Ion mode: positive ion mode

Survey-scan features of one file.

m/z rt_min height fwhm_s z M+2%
738.005 4.29 1.6e1 3 - -
1211.210 4.30 7.6e1 4 - -
417.209 4.30 1.2e1 6 - -
636.191 4.30 6.1e1 3 - -
633.082 4.30 5.6e1 5 - -
529.015 4.30 3.6e1 5 - -
618.108 4.30 3.5e1 6 - -
945.575 4.30 2.2e1 4 - -
787.182 4.32 3.0e1 5 - -
578.107 4.32 2.1e1 2 - -
128.954 4.34 3.5e1 8 - -
818.141 4.34 1.4e1 3 - -
130.970 4.35 4.5e1 12 - -
111.990 4.35 1.6e1 4 - -
158.003 4.35 3.2e1 26 - -
102.019 4.36 1.3e1 4 - -
426.000 4.37 2.1e1 3 - -
332.205 4.37 1.7e1 4 - -
105.038 4.38 7.1e1 2 - -
395.076 4.38 6.2e1 3 - -
795.078 4.38 2.2e1 3 - -
197.078 4.39 7.3e1 3 - -
811.062 4.39 6.9e1 4 - -
755.120 4.40 5.0e1 3 - -
665.042 4.40 2.5e1 4 - -
761.541 4.40 2.3e1 5 - -
537.188 4.40 1.3e1 6 - -
1381.225 4.41 5.0e1 2 - -
626.404 4.41 6.7e1 4 - -
1573.273 4.41 6.2e1 2 - -
785.120 4.41 4.2e1 4 - -
623.083 4.41 3.8e1 3 - -
801.128 4.42 6.2e1 5 - -
1413.275 4.42 4.7e1 2 - -
373.229 4.42 3.9e1 2 - -
1287.181 4.42 2.3e1 3 - -
663.095 4.43 4.5e1 4 - -
809.136 4.43 4.4e1 4 - -
219.098 4.44 7.0e1 4 - -
804.361 4.46 3.5e1 4 - -
128.957 4.46 3.5e1 4 - -
110.022 4.47 1.7e1 5 - -
346.219 4.48 3.3e1 2 - -
736.689 4.49 5.1e1 3 3 -
611.120 4.50 6.8e1 7 - -
235.177 4.50 2.4e1 3 - -
403.128 4.50 1.1e1 7 - -
565.123 4.51 4.3e1 7 - -
496.184 4.51 4.1e1 3 - -
514.872 4.51 2.0e1 3 3 -
803.164 4.52 2.8e1 3 - -
777.022 4.52 4.7e1 3 - -
141.963 4.52 3.2e1 7 - -
566.113 4.52 1.2e1 2 - -
332.201 4.53 6.2e1 3 - -
716.087 4.53 4.4e1 4 - -
699.083 4.53 3.9e1 3 - -
201.120 4.53 1.7e1 3 - -
177.055 4.53 1.6e1 5 - -
597.132 4.54 5.9e1 4 - -
102.018 4.54 1.7e1 15 - -
130.010 4.55 1.8e1 13 - -
154.992 4.55 1.2e1 4 - -
711.131 4.56 3.3e1 3 - -
594.109 4.56 1.8e1 8 - -
637.142 4.57 2.7e1 2 - -
760.136 4.57 2.0e1 4 - -
496.188 4.57 6.0e1 3 - -
111.990 4.58 1.3e1 6 - -
302.197 4.60 4.3e1 3 - -
158.008 4.60 2.8e1 3 - -
316.210 4.60 2.6e1 4 - -
462.238 4.60 1.9e1 3 - -
143.116 4.60 1.1e1 3 - -
363.122 4.61 7.2e1 4 - -
577.124 4.61 6.6e1 4 - -
223.129 4.62 3.1e1 2 - -
163.136 4.63 6.2e1 4 - -
611.117 4.63 4.1e1 6 - -
186.957 4.63 2.7e1 12 - -
370.231 4.63 5.7e1 3 - -
481.208 4.63 3.3e1 4 - -
193.083 4.64 4.1e1 3 - -
653.108 4.64 1.4e1 6 - -
137.062 4.65 6.7e1 3 - -
233.074 4.65 6.2e1 4 - -
594.120 4.65 4.1e1 4 - -
621.130 4.67 2.1e1 6 - -
545.160 4.68 2.7e1 4 - -
407.139 4.68 1.7e1 4 - -
289.979 4.68 3.1e1 3 - -
277.023 4.68 1.9e1 3 - -
433.107 4.70 2.0e1 6 - -
821.188 4.70 1.7e1 3 - -
263.079 4.71 4.3e1 3 - -
568.197 4.71 1.7e1 4 - -
754.191 4.72 2.9e1 2 - -
158.003 4.74 3.0e1 22 - -
656.153 4.75 5.2e1 4 - -
623.194 4.76 1.5e1 3 - -
145.935 4.76 1.2e1 5 - -
787.158 4.78 3.3e1 7 - -
325.102 4.78 1.9e1 4 - -
115.972 4.78 1.3e1 4 - -
186.958 4.79 2.5e1 3 - -
677.173 4.79 1.8e1 4 - -
681.239 4.79 1.4e1 3 - -
473.151 4.79 2.0e1 4 - -
111.984 4.79 1.1e1 6 - -
145.929 4.80 1.1e1 6 - -
207.062 4.82 7.3e1 3 - -
758.629 4.82 3.8e1 3 - -
765.652 4.82 1.3e1 3 - -
374.989 4.83 6.0e1 4 - -
757.968 4.83 5.8e1 2 - -
165.055 4.84 5.6e1 3 - -
1134.105 4.84 3.8e1 2 - -
851.195 4.84 2.3e1 3 - -
854.065 4.85 6.8e1 3 - -
833.146 4.85 4.6e1 4 - -
209.150 4.85 2.6e1 5 - -
679.057 4.85 2.4e1 3 - -
429.057 4.85 1.6e1 2 - -
763.130 4.85 5.6e1 4 - -
195.065 4.85 3.2e1 3 - -
740.137 4.85 2.0e1 4 - -
809.569 4.85 1.1e1 5 - -
813.123 4.86 3.9e1 2 - -
783.116 4.86 3.7e1 4 - -
779.096 4.86 3.6e1 4 - -
799.135 4.86 3.4e1 4 - -
1624.213 4.86 2.9e1 3 - -
1512.274 4.87 5.8e1 2 - -
1594.196 4.87 5.0e1 6 - -
1566.226 4.87 3.5e1 3 - -
1544.289 4.87 2.3e1 4 - -
745.648 4.87 2.0e1 4 - -
867.090 4.87 1.1e1 3 - -
797.603 4.88 4.8e1 3 - -
777.185 4.88 3.5e1 4 - -
729.470 4.88 2.9e1 3 - -
788.138 4.88 1.3e1 6 - -
785.135 4.89 5.3e1 5 - -
649.045 4.89 4.1e1 3 - -
875.155 4.89 2.4e1 4 - -
729.280 4.89 2.0e1 4 - -
413.044 4.90 5.0e1 3 2 -
414.052 4.90 2.6e1 4 - -
624.243 4.90 2.8e1 3 - -
509.101 4.91 7.3e1 3 - -
729.456 4.91 1.6e1 5 - -
463.096 4.92 7.2e1 6 - -
851.194 4.92 5.6e1 4 - -
128.956 4.92 3.9e1 27 - -
207.060 4.93 4.7e1 4 - -
110.024 4.94 1.1e1 6 - -
225.073 4.95 2.8e1 3 - -
578.124 4.96 4.5e1 6 - -
401.131 4.96 4.5e1 3 - -
130.966 4.97 4.2e1 5 - -
804.157 4.98 1.6e1 4 - -
169.980 4.98 1.5e1 3 - -
182.190 4.99 5.7e1 5 - -
348.064 4.99 2.0e1 4 - -
102.019 4.99 1.3e1 6 - -
624.238 5.00 5.0e1 4 - -
355.102 5.00 4.4e1 3 - -
831.161 5.01 3.2e1 3 - -
130.012 5.01 2.1e1 7 - -
510.200 5.01 5.5e1 3 - -
594.226 5.02 3.8e1 6 - -
1332.172 5.02 1.7e1 2 - -
738.061 5.03 5.2e1 4 - -
1330.189 5.03 4.5e1 4 - -
566.136 5.04 2.8e1 3 - -
112.021 5.04 1.6e1 7 - -
110.026 5.04 1.1e1 7 - -
701.126 5.05 7.6e1 4 - -
141.965 5.05 3.3e1 5 - -
589.154 5.07 6.9e1 4 - -
128.953 5.07 3.8e1 4 - -
112.963 5.07 1.3e1 14 - -
186.958 5.08 3.0e1 10 - -
509.097 5.09 6.8e1 3 - -
141.961 5.10 3.1e1 10 - -
479.098 5.11 1.5e1 4 - -
318.029 5.12 3.5e1 5 - -
442.208 5.12 2.5e1 3 - -
833.170 5.12 2.3e1 3 - -
594.236 5.12 6.3e1 6 - -
596.127 5.13 7.7e1 3 1 -
130.013 5.14 2.1e1 9 - -
393.189 5.15 4.2e1 3 - -
594.229 5.16 6.8e1 4 - -
128.956 5.16 4.9e1 11 - -
804.183 5.16 2.2e1 3 - -
115.967 5.16 1.6e1 14 - -
655.143 5.17 5.1e1 5 - -
186.957 5.17 2.9e1 4 - -
609.143 5.18 1.6e1 4 - -
